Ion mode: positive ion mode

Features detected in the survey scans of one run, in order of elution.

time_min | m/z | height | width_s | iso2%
17.55 | 635.625 | 5.1e1 | 13 | -
17.55 | 421.331 | 4.8e1 | 11 | -
17.55 | 649.638 | 4.6e1 | 6 | -
17.55 | 498.503 | 4.3e1 | 14 | -
17.55 | 577.537 | 4.3e1 | 4 | -
17.55 | 570.601 | 3.9e1 | 6 | -
17.55 | 563.523 | 3.8e1 | 6 | -
17.55 | 197.971 | 1.1e1 | 6 | -
17.56 | 574.542 | 6.0e1 | 5 | -
17.56 | 638.657 | 5.2e1 | 3 | -
17.56 | 197.976 | 1.7e1 | 5 | -
17.56 | 655.585 | 1.7e1 | 4 | -
17.57 | 672.636 | 5.3e1 | 11 | -
17.57 | 617.574 | 4.3e1 | 4 | -
17.57 | 547.510 | 2.9e1 | 4 | -
17.57 | 625.643 | 2.7e1 | 5 | -
17.57 | 533.478 | 2.5e1 | 4 | -
17.58 | 623.617 | 4.8e1 | 7 | -
17.58 | 586.526 | 3.7e1 | 2 | -
17.58 | 558.495 | 3.6e1 | 4 | -
17.58 | 482.462 | 2.8e1 | 8 | -
17.58 | 326.883 | 2.6e1 | 7 | -
17.58 | 504.461 | 2.5e1 | 4 | -
17.58 | 699.670 | 1.7e1 | 4 | -
17.58 | 462.401 | 1.4e1 | 3 | -
17.59 | 652.655 | 5.5e1 | 7 | -
17.59 | 673.880 | 3.7e1 | 6 | -
17.59 | 730.711 | 1.9e1 | 3 | -
17.59 | 513.505 | 1.6e1 | 5 | -
17.60 | 645.615 | 3.1e1 | 4 | -
17.60 | 102.127 | 3.0e1 | 6 | -
17.60 | 706.717 | 2.1e1 | 4 | -
17.60 | 466.439 | 1.9e1 | 4 | -
17.60 | 521.475 | 1.9e1 | 4 | -
17.60 | 112.106 | 1.5e1 | 5 | -
17.61 | 781.188 | 5.0e1 | 3 | -
17.61 | 569.591 | 3.0e1 | 4 | -
17.61 | 326.875 | 2.1e1 | 6 | -
17.61 | 635.616 | 4.6e1 | 3 | -
17.61 | 544.481 | 2.8e1 | 6 | -
17.61 | 186.146 | 2.5e1 | 3 | -
17.61 | 1013.823 | 2.3e1 | 12 | -
17.61 | 484.492 | 2.2e1 | 5 | -
17.61 | 751.512 | 1.5e1 | 5 | -
17.62 | 600.543 | 3.5e1 | 4 | -
17.62 | 1142.733 | 2.3e1 | 3 | -
17.63 | 802.791 | 5.0e1 | 17 | -
17.63 | 741.870 | 4.8e1 | 12 | -
17.63 | 673.890 | 4.5e1 | 5 | -
17.63 | 667.680 | 2.5e1 | 3 | -
17.64 | 619.604 | 4.0e1 | 2 | -
17.64 | 546.507 | 3.9e1 | 9 | -
17.64 | 734.789 | 3.7e1 | 10 | -
17.64 | 700.672 | 3.6e1 | 7 | -
17.64 | 679.688 | 2.1e1 | 4 | -
17.64 | 693.716 | 1.8e1 | 5 | -
17.64 | 669.611 | 1.3e1 | 4 | -
17.64 | 1317.711 | 1.3e1 | 3 | -
17.65 | 579.562 | 4.1e1 | 3 | -
17.65 | 870.777 | 3.5e1 | 7 | -
17.65 | 1278.701 | 2.8e1 | 9 | -
17.65 | 645.607 | 2.8e1 | 4 | -
17.65 | 650.847 | 1.6e1 | 5 | -
17.66 | 809.848 | 4.8e1 | 7 | -
17.66 | 530.835 | 2.8e1 | 5 | -
17.66 | 714.706 | 2.4e1 | 3 | -
17.66 | 991.804 | 1.5e1 | 8 | -
17.66 | 740.844 | 1.4e1 | 5 | -
17.66 | 1178.758 | 6.2e1 | 5 | -
17.66 | 524.518 | 6.1e1 | 8 | -
17.66 | 1314.742 | 5.6e1 | 9 | -
17.66 | 597.610 | 4.7e1 | 5 | -
17.66 | 605.893 | 4.5e1 | 11 | -
17.66 | 1382.718 | 4.4e1 | 10 | -
17.66 | 572.509 | 3.5e1 | 11 | -
17.66 | 586.522 | 3.2e1 | 5 | -
17.66 | 1346.722 | 2.0e1 | 6 | -
17.66 | 1247.782 | 1.9e1 | 4 | -
17.66 | 516.451 | 1.8e1 | 6 | -
17.67 | 716.696 | 3.4e1 | 7 | -
17.67 | 1008.780 | 3.0e1 | 5 | -
17.67 | 431.922 | 2.8e1 | 8 | -
17.67 | 694.685 | 2.7e1 | 3 | -
17.67 | 940.804 | 2.3e1 | 5 | -
17.67 | 923.822 | 1.9e1 | 5 | -
17.67 | 976.849 | 1.3e1 | 5 | -
17.68 | 1246.757 | 6.0e1 | 8 | -
17.68 | 741.878 | 4.7e1 | 11 | -
17.68 | 877.839 | 3.9e1 | 7 | -
17.68 | 413.267 | 3.4e1 | 8 | -
17.68 | 635.881 | 2.8e1 | 9 | -
17.68 | 1586.680 | 2.2e1 | 6 | -
17.68 | 715.688 | 1.3e1 | 3 | -
17.69 | 676.663 | 5.6e1 | 4 | -
17.69 | 577.542 | 4.2e1 | 7 | -
17.69 | 684.630 | 3.3e1 | 6 | -
17.69 | 583.605 | 3.1e1 | 10 | -
17.69 | 1217.767 | 2.4e1 | 3 | -
17.69 | 818.779 | 1.2e1 | 3 | -
17.69 | 598.819 | 1.1e1 | 5 | -
17.70 | 469.926 | 6.1e1 | 11 | -
17.70 | 809.862 | 4.2e1 | 7 | -
17.70 | 704.707 | 4.0e1 | 5 | -
17.70 | 1382.750 | 3.4e1 | 4 | -
17.70 | 1043.803 | 3.1e1 | 3 | -
17.70 | 1081.822 | 2.9e1 | 3 | -
17.70 | 584.611 | 2.8e1 | 5 | -
17.70 | 572.518 | 2.8e1 | 4 | -
17.70 | 629.584 | 2.8e1 | 8 | -
17.70 | 710.667 | 1.8e1 | 3 | -
17.70 | 944.805 | 1.4e1 | 5 | -
17.70 | 909.821 | 1.2e1 | 6 | -
17.71 | 619.594 | 4.6e1 | 8 | -
17.71 | 563.532 | 3.7e1 | 8 | -
17.71 | 907.816 | 2.7e1 | 4 | -
17.71 | 464.417 | 2.3e1 | 4 | -
17.71 | 1144.778 | 2.0e1 | 9 | -
17.71 | 545.485 | 1.7e1 | 4 | -
17.72 | 554.563 | 6.1e1 | 3 | -
17.72 | 625.634 | 3.1e1 | 4 | -
17.72 | 511.502 | 2.6e1 | 6 | -
17.72 | 533.478 | 2.5e1 | 4 | -
17.72 | 504.456 | 2.5e1 | 8 | -
17.72 | 694.495 | 2.0e1 | 5 | -
17.72 | 720.728 | 1.8e1 | 4 | -
17.72 | 472.479 | 1.3e1 | 6 | -
17.72 | 652.656 | 5.3e1 | 8 | -
17.72 | 690.671 | 5.2e1 | 10 | -
17.72 | 633.623 | 5.2e1 | 4 | -
17.72 | 605.582 | 5.0e1 | 5 | -
17.72 | 563.541 | 3.7e1 | 6 | -
17.72 | 518.475 | 2.5e1 | 3 | -
17.72 | 1058.762 | 2.4e1 | 4 | -
17.72 | 922.807 | 2.1e1 | 7 | -
17.72 | 604.865 | 1.4e1 | 4 | -
17.72 | 733.725 | 1.3e1 | 5 | -
17.73 | 526.534 | 6.3e1 | 9 | -
17.73 | 656.609 | 5.3e1 | 7 | -
17.73 | 877.850 | 3.6e1 | 10 | -
17.73 | 611.628 | 3.0e1 | 3 | -
17.73 | 464.417 | 2.3e1 | 4 | -
17.73 | 855.802 | 1.7e1 | 4 | -
17.74 | 658.622 | 6.5e1 | 14 | -
17.74 | 602.563 | 6.3e1 | 13 | -
17.74 | 609.606 | 5.6e1 | 7 | -
17.74 | 690.686 | 4.6e1 | 9 | -
17.74 | 692.700 | 4.0e1 | 4 | -
17.74 | 663.660 | 3.3e1 | 6 | -
17.74 | 406.329 | 3.0e1 | 3 | -
17.74 | 561.504 | 2.8e1 | 4 | -
17.74 | 1081.786 | 2.7e1 | 3 | -
17.74 | 573.495 | 2.2e1 | 4 | -
17.74 | 1278.683 | 1.7e1 | 3 | -
17.75 | 630.597 | 6.7e1 | 9 | -
17.75 | 674.660 | 5.0e1 | 6 | -
17.75 | 553.551 | 4.7e1 | 5 | -
17.75 | 645.607 | 4.6e1 | 8 | -
17.75 | 537.907 | 4.1e1 | 4 | -
17.75 | 506.459 | 4.1e1 | 4 | -
17.75 | 677.671 | 3.2e1 | 8 | -
17.75 | 661.656 | 3.2e1 | 6 | -
17.75 | 1149.793 | 3.0e1 | 4 | -
17.75 | 528.542 | 2.5e1 | 4 | -
17.75 | 466.437 | 2.2e1 | 3 | -
17.75 | 519.467 | 2.2e1 | 6 | -
17.75 | 454.443 | 1.7e1 | 9 | -
17.75 | 141.959 | 1.5e1 | 4 | -
17.76 | 588.552 | 6.0e1 | 5 | -
17.76 | 548.513 | 5.9e1 | 4 | -
17.76 | 633.612 | 5.4e1 | 12 | -
17.76 | 614.563 | 4.8e1 | 7 | -
17.76 | 556.573 | 3.6e1 | 7 | -
17.76 | 242.924 | 3.3e1 | 6 | -
17.76 | 531.459 | 2.0e1 | 5 | -
17.76 | 651.874 | 1.9e1 | 5 | -
17.77 | 546.495 | 4.4e1 | 4 | -
17.77 | 600.546 | 4.0e1 | 6 | -
17.77 | 539.535 | 3.4e1 | 9 | -
17.77 | 673.638 | 3.1e1 | 7 | -
17.77 | 514.535 | 2.6e1 | 3 | -
17.77 | 492.451 | 2.5e1 | 7 | -
17.77 | 644.604 | 5.8e1 | 10 | -
17.77 | 581.577 | 5.5e1 | 2 | -
17.77 | 586.532 | 5.0e1 | 4 | -
17.77 | 631.598 | 4.0e1 | 8 | -
17.77 | 523.509 | 2.6e1 | 6 | -
17.77 | 570.478 | 1.8e1 | 3 | -
17.77 | 429.322 | 1.6e1 | 3 | -
17.78 | 674.651 | 5.2e1 | 10 | -
17.78 | 589.553 | 4.3e1 | 6 | -
17.78 | 712.674 | 1.9e1 | 3 | -
17.79 | 617.579 | 4.5e1 | 11 | -
17.79 | 587.514 | 2.4e1 | 3 | -
17.80 | 664.675 | 6.4e1 | 6 | -
17.82 | 439.814 | 4.4e1 | 3 | -
17.82 | 103.508 | 4.2e1 | 2 | -
17.83 | 406.792 | 6.4e1 | 3 | -
17.83 | 417.811 | 6.0e1 | 4 | -
17.83 | 108.965 | 3.0e1 | 2 | -
17.83 | 124.959 | 3.4e1 | 4 | -
17.84 | 163.989 | 4.8e1 | 6 | -
17.84 | 239.892 | 2.7e1 | 5 | -
17.85 | 138.993 | 5.0e1 | 4 | -
17.85 | 260.874 | 4.9e1 | 4 | -
17.85 | 409.791 | 2.8e1 | 5 | -
17.85 | 127.970 | 2.7e1 | 5 | -
17.85 | 122.964 | 2.1e1 | 4 | -
17.86 | 151.955 | 5.4e1 | 3 | -
17.87 | 213.891 | 3.5e1 | 7 | -
17.87 | 434.714 | 1.3e1 | 5 | -
17.88 | 171.990 | 6.0e1 | 4 | -
17.88 | 110.519 | 5.9e1 | 10 | -
17.88 | 412.784 | 1.6e1 | 6 | -
17.88 | 398.763 | 3.3e1 | 3 | -
17.89 | 293.860 | 6.4e1 | 4 | -
17.89 | 296.861 | 4.8e1 | 3 | -
17.89 | 253.841 | 3.1e1 | 4 | -
17.90 | 320.873 | 3.3e1 | 4 | -
17.91 | 156.967 | 6.2e1 | 8 | -
17.91 | 109.021 | 2.6e1 | 12 | -
17.91 | 420.792 | 2.3e1 | 5 | -
17.91 | 117.963 | 1.5e1 | 3 | -
17.92 | 225.889 | 1.6e1 | 2 | -
17.92 | 136.465 | 1.4e1 | 3 | -
17.92 | 208.417 | 1.2e1 | 5 | -
17.93 | 244.876 | 3.5e1 | 5 | -
17.93 | 288.886 | 3.0e1 | 4 | -
17.93 | 127.454 | 1.9e1 | 5 | -
17.93 | 148.471 | 1.5e1 | 9 | -
17.93 | 113.013 | 1.2e1 | 3 | -
17.94 | 301.894 | 2.8e1 | 6 | -
17.94 | 180.991 | 2.4e1 | 6 | -
17.94 | 187.959 | 1.9e1 | 7 | -
17.94 | 184.978 | 4.8e1 | 4 | -
17.95 | 144.985 | 5.4e1 | 10 | -
17.95 | 455.770 | 5.4e1 | 4 | -
17.95 | 291.861 | 2.3e1 | 5 | -
17.95 | 153.952 | 2.1e1 | 4 | -
17.95 | 246.410 | 1.9e1 | 8 | -
17.95 | 409.795 | 1.6e1 | 6 | -
17.96 | 206.434 | 2.0e1 | 5 | -
17.96 | 556.716 | 1.1e1 | 6 | -
17.97 | 457.752 | 1.9e1 | 9 | -
17.97 | 103.959 | 1.5e1 | 8 | -
17.97 | 650.636 | 1.5e1 | 4 | -
17.98 | 410.774 | 4.2e1 | 12 | -
17.98 | 131.972 | 3.5e1 | 9 | -
17.98 | 133.973 | 3.3e1 | 9 | -
17.98 | 502.750 | 1.8e1 | 6 | -
17.98 | 294.853 | 1.7e1 | 5 | -
17.99 | 269.901 | 2.1e1 | 2 | -
17.99 | 608.645 | 1.4e1 | 4 | -
17.99 | 185.960 | 6.5e1 | 5 | -
17.99 | 426.852 | 1.9e1 | 7 | -
17.99 | 307.857 | 1.8e1 | 4 | -
17.99 | 145.982 | 1.7e1 | 9 | -
17.99 | 369.750 | 1.5e1 | 3 | -
18.00 | 386.829 | 4.4e1 | 10 | -
18.00 | 210.923 | 4.1e1 | 7 | -
18.00 | 336.860 | 3.7e1 | 6 | -
18.00 | 484.802 | 1.7e1 | 6 | -
18.01 | 165.450 | 5.1e1 | 5 | -
18.01 | 172.959 | 2.7e1 | 3 | -
18.01 | 578.665 | 2.2e1 | 5 | -
18.01 | 125.469 | 2.2e1 | 8 | -
18.01 | 332.878 | 2.2e1 | 6 | -
18.01 | 134.480 | 1.8e1 | 6 | -
18.01 | 124.954 | 1.2e1 | 9 | -
18.03 | 155.988 | 3.4e1 | 5 | -
18.04 | 165.447 | 5.4e1 | 12 | -
18.04 | 241.882 | 3.0e1 | 10 | -
18.04 | 299.914 | 2.4e1 | 5 | -
18.04 | 332.881 | 2.3e1 | 4 | -
18.04 | 185.917 | 2.2e1 | 5 | -
18.04 | 288.882 | 1.6e1 | 4 | -
18.04 | 173.953 | 1.3e1 | 2 | -
18.04 | 223.912 | 3.6e1 | 10 | -
18.04 | 140.960 | 2.4e1 | 6 | -
18.04 | 652.647 | 1.9e1 | 2 | -
18.04 | 144.933 | 1.8e1 | 4 | -
18.04 | 127.964 | 1.8e1 | 4 | -
18.05 | 143.958 | 4.3e1 | 6 | -
18.05 | 156.972 | 4.3e1 | 3 | -
18.05 | 166.447 | 1.8e1 | 8 | -
18.06 | 171.995 | 5.8e1 | 8 | -
18.06 | 259.885 | 4.6e1 | 6 | -
18.06 | 363.795 | 3.5e1 | 4 | -
18.06 | 249.387 | 2.2e1 | 8 | -
18.06 | 136.463 | 1.3e1 | 8 | -
18.07 | 408.791 | 4.4e1 | 7 | -
18.07 | 105.960 | 1.2e1 | 4 | -
18.08 | 293.846 | 6.1e1 | 9 | -
18.08 | 153.951 | 2.0e1 | 8 | -
18.09 | 453.774 | 3.0e1 | 9 | -
18.09 | 127.457 | 1.7e1 | 5 | -
18.09 | 127.967 | 1.6e1 | 4 | -
18.09 | 146.978 | 1.5e1 | 7 | -
18.10 | 144.988 | 2.2e1 | 6 | -
18.10 | 183.989 | 2.1e1 | 4 | -
18.10 | 180.988 | 2.0e1 | 5 | -
18.10 | 153.946 | 1.9e1 | 5 | -
18.10 | 247.871 | 1.4e1 | 5 | -
18.11 | 125.467 | 1.8e1 | 3 | -
18.12 | 455.771 | 2.5e1 | 6 | -
18.12 | 369.754 | 1.7e1 | 3 | -
18.13 | 140.960 | 2.3e1 | 7 | -
18.13 | 318.799 | 1.7e1 | 6 | -
18.13 | 109.025 | 1.2e1 | 5 | -
18.13 | 144.936 | 1.2e1 | 5 | -
18.14 | 490.739 | 1.5e1 | 6 | -
18.14 | 238.941 | 1.4e1 | 4 | -
18.15 | 230.886 | 1.5e1 | 5 | -
18.15 | 134.475 | 1.4e1 | 3 | -
18.15 | 223.909 | 1.4e1 | 5 | -
18.15 | 363.793 | 3.2e1 | 7 | -
18.15 | 276.894 | 2.4e1 | 4 | -
18.15 | 262.855 | 1.3e1 | 4 | -
18.16 | 131.929 | 1.5e1 | 7 | -
18.17 | 263.866 | 3.5e1 | 10 | -
18.17 | 112.958 | 3.4e1 | 9 | -
18.17 | 133.968 | 1.2e1 | 4 | -
18.18 | 259.887 | 2.8e1 | 3 | -
18.20 | 145.930 | 3.9e1 | 5 | -
18.21 | 111.971 | 6.4e1 | 8 | -
18.21 | 386.834 | 1.6e1 | 4 | -
18.21 | 169.979 | 1.6e1 | 4 | -
18.22 | 184.979 | 1.9e1 | 6 | -
18.22 | 398.757 | 1.5e1 | 4 | -
18.23 | 276.901 | 2.4e1 | 3 | -
18.26 | 236.947 | 1.7e1 | 6 | -
18.26 | 334.867 | 2.4e1 | 6 | -
18.28 | 117.934 | 3.4e1 | 4 | -
18.29 | 275.889 | 2.9e1 | 7 | -
18.29 | 217.860 | 1.3e1 | 8 | -
18.30 | 414.752 | 3.1e1 | 3 | -
18.30 | 111.017 | 2.0e1 | 5 | -
18.31 | 303.885 | 2.0e1 | 4 | -
18.32 | 145.933 | 5.0e1 | 3 | -
18.32 | 414.735 | 2.1e1 | 5 | -
18.32 | 115.967 | 3.0e1 | 11 | -
18.34 | 408.781 | 2.4e1 | 7 | -
18.34 | 112.957 | 2.2e1 | 5 | -
18.35 | 135.946 | 1.7e1 | 7 | -
18.37 | 139.963 | 4.4e1 | 3 | -
18.37 | 310.851 | 2.4e1 | 3 | -
18.37 | 276.898 | 1.8e1 | 6 | -
18.38 | 114.965 | 2.8e1 | 5 | -
18.39 | 111.974 | 3.3e1 | 4 | -
18.39 | 111.021 | 1.9e1 | 7 | -
18.40 | 154.985 | 3.0e1 | 3 | -
18.40 | 236.944 | 1.4e1 | 4 | -
18.43 | 453.779 | 1.2e1 | 2 | -
18.43 | 145.930 | 3.1e1 | 5 | -
18.43 | 117.933 | 3.0e1 | 5 | -
18.43 | 149.952 | 2.1e1 | 8 | -
18.44 | 117.937 | 3.8e1 | 17 | -
18.45 | 159.966 | 4.0e1 | 11 | -
18.45 | 142.962 | 3.6e1 | 14 | -
18.45 | 146.939 | 2.2e1 | 4 | -
18.46 | 182.980 | 3.5e1 | 6 | -
18.48 | 258.887 | 4.8e1 | 5 | -
18.48 | 143.958 | 4.4e1 | 54 | -
18.49 | 135.947 | 2.7e1 | 5 | -
18.52 | 100.933 | 1.5e1 | 10 | -
18.54 | 193.926 | 2.9e1 | 6 | -
18.55 | 117.938 | 4.2e1 | 3 | -
18.56 | 453.786 | 1.2e1 | 6 | -
18.56 | 260.878 | 1.1e1 | 6 | -
18.57 | 114.974 | 1.8e1 | 7 | -
18.58 | 139.967 | 2.8e1 | 4 | -
18.60 | 114.968 | 2.0e1 | 3 | -
18.61 | 146.939 | 2.7e1 | 15 | -
18.63 | 258.885 | 3.1e1 | 7 | -
18.65 | 117.935 | 4.6e1 | 7 | -
18.65 | 263.860 | 2.5e1 | 3 | -
18.65 | 193.922 | 2.3e1 | 3 | -
18.65 | 241.883 | 1.5e1 | 3 | -
18.65 | 156.963 | 1.1e1 | 4 | -
18.67 | 142.966 | 3.0e1 | 3 | -
18.67 | 100.935 | 1.3e1 | 12 | -
18.67 | 115.981 | 1.2e1 | 5 | -
18.68 | 156.974 | 1.1e1 | 5 | -
18.70 | 195.917 | 1.5e1 | 5 | -
18.70 | 135.948 | 4.3e1 | 4 | -
18.70 | 139.965 | 3.1e1 | 5 | -
18.70 | 107.951 | 2.0e1 | 13 | -
18.73 | 263.861 | 1.9e1 | 3 | -
18.75 | 142.962 | 2.3e1 | 14 | -
18.76 | 117.935 | 3.9e1 | 7 | -
18.76 | 193.923 | 1.6e1 | 5 | -
18.76 | 100.932 | 1.4e1 | 6 | -
18.79 | 143.962 | 4.3e1 | 14 | -
18.79 | 258.881 | 2.7e1 | 7 | -
18.79 | 414.746 | 1.5e1 | 4 | -
18.84 | 159.969 | 2.2e1 | 8 | -
18.84 | 139.963 | 1.9e1 | 14 | -
18.85 | 235.867 | 1.4e1 | 5 | -
18.86 | 163.942 | 1.8e1 | 13 | -
18.87 | 193.918 | 1.7e1 | 8 | -
18.87 | 182.962 | 2.1e1 | 4 | -
